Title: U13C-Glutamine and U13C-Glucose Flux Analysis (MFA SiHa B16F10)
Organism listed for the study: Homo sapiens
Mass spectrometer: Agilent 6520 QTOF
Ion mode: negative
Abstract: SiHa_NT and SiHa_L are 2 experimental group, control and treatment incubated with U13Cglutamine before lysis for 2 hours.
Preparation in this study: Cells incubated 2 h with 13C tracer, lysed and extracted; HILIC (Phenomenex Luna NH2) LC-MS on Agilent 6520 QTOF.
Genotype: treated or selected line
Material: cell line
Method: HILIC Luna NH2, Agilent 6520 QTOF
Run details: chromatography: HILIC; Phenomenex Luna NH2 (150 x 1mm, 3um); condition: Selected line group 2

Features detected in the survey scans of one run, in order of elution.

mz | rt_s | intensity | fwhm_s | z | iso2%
227.030 | 205 | 1.8e3 | 68 | - | -
220.051 | 206 | 3.5e3 | 120 | - | -
350.145 | 206 | 1.5e3 | 15 | - | -
566.215 | 207 | 1.5e3 | 10 | - | -
166.055 | 207 | 1.5e3 | 13 | - | -
186.088 | 207 | 1.1e3 | 28 | - | -
561.214 | 207 | 1.1e3 | 12 | - | -
652.467 | 208 | 1.5e3 | 17 | - | -
798.537 | 208 | 1.4e3 | 24 | - | -
403.136 | 208 | 1.1e3 | 36 | - | -
245.094 | 209 | 1.9e3 | 21 | - | -
767.583 | 209 | 1.9e3 | 33 | 1 | -
642.484 | 209 | 1.8e3 | 27 | - | -
769.551 | 209 | 1.5e3 | 19 | - | -
800.543 | 209 | 1.4e3 | 26 | - | -
807.592 | 209 | 1.1e3 | 24 | - | -
737.530 | 210 | 3.6e3 | 29 | 1 | -
413.124 | 210 | 1.7e3 | 49 | - | -
799.541 | 210 | 1.7e3 | 32 | - | -
384.261 | 210 | 1.2e3 | 11 | - | -
701.550 | 210 | 1.1e3 | 33 | - | -
530.327 | 211 | 2.0e3 | 22 | - | -
651.459 | 211 | 1.9e3 | 17 | - | -
638.451 | 211 | 1.8e3 | 25 | 1 | 29
728.514 | 211 | 1.5e3 | 15 | - | -
693.475 | 212 | 2.2e3 | 22 | - | -
298.071 | 212 | 1.9e3 | 14 | - | -
272.101 | 212 | 1.3e3 | 33 | - | -
542.344 | 213 | 3.1e3 | 18 | 1 | -
771.524 | 213 | 2.8e3 | 34 | 1 | -
419.153 | 213 | 1.4e3 | 27 | 1 | -
563.236 | 213 | 1.2e3 | 9 | - | -
330.246 | 213 | 1.1e3 | 8 | - | -
356.260 | 214 | 2.3e3 | 19 | - | -
465.310 | 214 | 2.2e3 | 8 | - | -
311.291 | 214 | 1.4e3 | 10 | - | -
370.137 | 214 | 1.4e3 | 18 | - | -
507.303 | 214 | 1.3e3 | 14 | - | -
121.031 | 214 | 1.1e3 | 77 | - | -
731.517 | 214 | 1.0e3 | 10 | - | -
540.330 | 215 | 2.8e3 | 18 | - | -
358.243 | 215 | 1.9e3 | 11 | - | -
703.496 | 215 | 1.6e3 | 16 | - | -
694.476 | 215 | 1.1e3 | 24 | - | -
730.523 | 215 | 1.1e3 | 23 | - | -
739.529 | 216 | 2.6e3 | 30 | - | -
354.247 | 216 | 2.3e3 | 17 | 1 | -
618.479 | 216 | 1.2e3 | 19 | - | -
528.333 | 216 | 1.1e3 | 12 | - | -
151.060 | 217 | 2.5e3 | 67 | - | -
308.188 | 217 | 1.3e3 | 12 | - | -
729.519 | 217 | 1.3e3 | 23 | - | -
723.506 | 218 | 3.4e3 | 62 | - | -
502.294 | 218 | 3.2e3 | 25 | - | -
283.089 | 218 | 1.8e3 | 13 | - | -
201.022 | 218 | 1.8e3 | 16 | - | -
305.247 | 218 | 1.8e3 | 22 | - | -
344.135 | 218 | 1.3e3 | 19 | - | -
707.490 | 218 | 1.2e3 | 17 | - | -
725.509 | 219 | 3.2e3 | 39 | - | -
463.323 | 219 | 2.7e3 | 22 | - | -
726.514 | 219 | 2.4e3 | 37 | - | -
733.510 | 219 | 2.2e3 | 20 | 1 | -
489.313 | 219 | 2.0e3 | 22 | - | -
350.148 | 219 | 1.6e3 | 24 | - | -
703.503 | 219 | 1.4e3 | 13 | 1 | -
229.070 | 219 | 1.1e3 | 6 | - | -
193.055 | 220 | 3.1e3 | 212 | - | -
788.547 | 220 | 2.1e3 | 39 | 1 | -
311.292 | 220 | 1.9e3 | 17 | - | -
508.297 | 220 | 1.5e3 | 19 | - | -
208.072 | 220 | 1.5e3 | 14 | - | -
286.102 | 220 | 1.5e3 | 87 | - | -
680.489 | 220 | 1.4e3 | 20 | - | -
230.996 | 221 | 2.8e3 | 16 | - | -
309.278 | 221 | 1.9e3 | 19 | - | -
227.029 | 221 | 1.6e3 | 37 | - | -
358.238 | 221 | 1.5e3 | 16 | - | -
343.157 | 221 | 1.1e3 | 7 | - | -
793.543 | 221 | 1.1e3 | 27 | - | -
677.475 | 222 | 3.4e3 | 19 | 1 | -
367.030 | 222 | 2.5e3 | 10 | - | -
495.347 | 222 | 2.0e3 | 20 | - | -
113.024 | 223 | 3.2e3 | 73 | - | -
679.490 | 223 | 3.1e3 | 19 | - | -
271.228 | 223 | 2.7e3 | 25 | - | -
465.316 | 223 | 2.4e3 | 20 | - | -
380.253 | 223 | 1.7e3 | 20 | - | -
487.296 | 223 | 1.6e3 | 20 | - | -
461.297 | 223 | 1.3e3 | 16 | - | -
718.482 | 223 | 1.1e3 | 34 | - | -
791.551 | 224 | 2.1e3 | 36 | - | -
734.516 | 224 | 1.4e3 | 10 | - | -
790.546 | 224 | 1.2e3 | 34 | - | -
330.246 | 224 | 1.1e3 | 8 | - | -
558.211 | 225 | 3.1e3 | 89 | - | -
220.050 | 225 | 2.9e3 | 10 | - | -
277.216 | 225 | 2.1e3 | 21 | - | -
61.989 | 225 | 1.8e3 | 37 | - | -
208.070 | 225 | 1.6e3 | 32 | - | -
